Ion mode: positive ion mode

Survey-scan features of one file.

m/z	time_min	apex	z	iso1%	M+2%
130.966	0.06	4.5e1	-	-	-
195.913	0.07	8.1e0	-	-	-
102.019	0.09	1.1e1	-	-	-
135.947	0.14	1.4e1	-	-	-
114.974	0.14	1.0e1	-	-	-
106.999	0.16	5.1e0	-	-	-
112.958	0.17	1.3e1	-	-	-
156.971	0.17	8.1e0	-	-	-
102.015	0.19	1.0e1	-	-	-
100.932	0.19	5.5e0	-	-	-
107.950	0.19	7.1e0	-	-	-
143.962	0.20	2.4e1	-	-	-
118.946	0.20	1.2e1	-	-	-
102.091	0.22	1.6e1	-	-	-
106.989	0.25	5.1e0	-	-	-
156.965	0.27	7.1e0	-	-	-
143.958	0.28	2.5e1	-	-	-
130.966	0.30	3.8e1	-	-	-
107.951	0.30	8.1e0	-	-	-
142.969	0.32	1.5e1	-	-	-
112.956	0.34	1.0e1	-	-	-
117.934	0.35	2.1e1	-	-	-
186.954	0.36	1.8e1	-	-	-
128.954	0.36	3.2e1	-	-	-
139.966	0.36	1.3e1	-	-	-
262.867	0.36	5.1e0	-	-	-
107.956	0.37	8.1e0	-	-	-
100.934	0.37	6.3e0	-	-	-
145.935	0.38	2.4e1	-	-	-
258.888	0.40	1.3e1	-	-	-
106.996	0.40	6.1e0	-	-	-
102.015	0.41	1.0e1	-	-	-
114.959	0.42	6.3e0	-	-	-
130.967	0.44	4.2e1	-	-	-
135.948	0.44	1.3e1	-	-	-
186.958	0.46	2.4e1	-	-	-
117.933	0.47	2.1e1	-	-	-
139.963	0.47	1.2e1	-	-	-
112.960	0.48	1.0e1	-	-	-
303.872	0.53	9.1e0	-	-	-
